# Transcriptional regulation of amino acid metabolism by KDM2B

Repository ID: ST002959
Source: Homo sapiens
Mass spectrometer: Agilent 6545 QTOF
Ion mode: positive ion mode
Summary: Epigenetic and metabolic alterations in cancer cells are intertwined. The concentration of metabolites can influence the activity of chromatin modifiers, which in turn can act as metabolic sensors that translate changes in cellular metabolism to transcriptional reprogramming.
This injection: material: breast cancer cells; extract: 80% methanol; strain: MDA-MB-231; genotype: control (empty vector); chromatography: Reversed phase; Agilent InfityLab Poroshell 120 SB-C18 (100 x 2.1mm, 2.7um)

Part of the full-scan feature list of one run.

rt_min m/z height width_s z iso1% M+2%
1.21 399.906 3.8e5 3 - - -
1.21 498.883 3.8e5 2 - - -
1.21 440.924 3.7e5 4 - - -
1.21 571.837 3.4e5 3 - - -
1.21 355.945 3.1e5 3 - - -
1.21 160.919 3.0e5 7 - - -
1.21 413.904 3.0e5 4 - - -
1.21 353.107 2.8e5 3 - - -
1.21 276.984 1.9e5 7 - - -
1.22 289.016 1.5e6 3 - - -
1.22 372.087 1.5e6 4 1 12 -
1.22 140.037 1.5e6 4 - - -
1.22 296.065 1.3e6 5 - - -
1.22 205.067 1.2e6 5 - - -
1.22 283.987 9.2e5 4 - - -
1.22 511.882 8.6e5 4 - - -
1.22 404.847 6.8e5 6 - - -
1.22 408.975 6.8e5 3 - - -
1.22 524.980 6.4e5 4 - - -
1.22 445.972 5.2e5 4 - - -
1.22 440.822 5.1e5 6 - - -
1.22 430.956 5.1e5 3 - - -
1.22 94.065 4.7e5 4 - - -
1.22 375.089 4.6e5 3 - - -
1.22 386.993 4.5e5 3 - - -
1.22 400.049 4.5e5 5 - - -
1.22 378.067 4.0e5 3 - - -
1.22 644.938 3.9e5 3 - - -
1.22 396.408 3.9e5 39 - - -
1.22 322.110 3.4e5 3 - - -
1.22 452.026 3.3e5 3 - - -
1.22 216.063 3.2e5 5 - - -
1.22 475.905 3.1e5 3 - - -
1.22 631.839 3.1e5 4 - - -
1.22 558.886 2.8e5 4 - - -
1.22 244.895 2.4e5 10 - - -
1.22 158.021 2.2e5 5 - - -
1.22 300.862 2.2e5 6 - - -
1.22 517.030 2.0e5 3 - - -
1.24 360.882 1.5e6 4 - - -
1.24 350.104 1.4e6 4 - - -
1.24 339.076 1.4e6 3 - - -
1.24 551.899 1.2e6 3 - - -
1.24 85.029 1.2e6 9 - - -
1.24 327.956 1.1e6 4 - - -
1.24 480.842 9.8e5 3 - - -
1.24 529.917 9.5e5 3 - - -
1.24 573.882 9.3e5 4 - - -
1.24 87.044 9.0e5 5 - - -
1.24 301.028 8.5e5 4 - - -
1.24 254.149 8.4e5 3 - - -
1.24 502.824 8.2e5 4 - - -
1.24 86.060 8.0e5 5 - - -
1.24 502.998 7.7e5 4 - - -
1.24 442.968 7.6e5 5 - - -
1.24 338.900 7.4e5 3 - - -
1.24 481.017 7.4e5 4 - - -
1.24 305.974 7.3e5 4 - - -
1.24 317.094 7.2e5 3 - - -
1.24 420.987 6.5e5 3 - - -
1.24 622.956 6.1e5 3 - - -
1.24 459.035 5.8e5 3 - - -
1.24 600.974 5.7e5 3 - - -
1.24 649.875 5.5e5 3 - - -
1.24 622.783 5.0e5 3 - - -
1.24 279.047 4.7e5 2 - - -
1.24 557.012 4.6e5 3 - - -
1.24 627.894 4.5e5 3 - - -
1.24 600.800 4.3e5 3 - - -
1.24 97.029 4.1e5 6 - - -
1.24 485.953 4.0e5 3 - - -
1.24 469.897 4.0e5 3 - - -
1.24 693.838 3.8e5 3 - - -
1.24 495.047 3.4e5 3 - - -
1.24 578.993 3.2e5 3 - - -
1.24 423.990 3.2e5 3 - - -
1.24 492.044 2.9e5 3 - - -
1.24 500.927 2.9e5 5 - - -
1.24 543.949 2.9e5 2 - - -
1.24 567.873 2.6e5 3 - - -
1.24 514.028 2.5e5 5 - - -
1.24 535.030 2.3e5 2 - - -
1.24 698.951 1.9e5 3 - - -
1.25 331.110 1.0e6 5 - - -
1.25 113.000 9.5e5 4 - - -
1.25 437.053 6.4e5 3 - - -
1.25 144.102 6.1e5 3 - - -
1.25 398.838 5.6e5 3 - - -
1.25 186.999 5.5e5 4 - - -
1.25 166.053 4.8e5 5 - - -
1.25 671.858 4.7e5 3 - - -
1.25 252.107 4.5e5 5 - - -
1.25 458.859 3.9e5 3 - - -
1.25 176.102 3.3e5 3 - - -
1.25 316.110 3.2e5 3 - - -
1.25 562.928 2.3e5 4 - - -
1.25 183.086 2.3e5 3 - - -
1.25 396.943 2.1e5 3 - - -
1.26 136.048 1.3e6 5 - - -
1.26 271.052 3.4e5 3 - - -
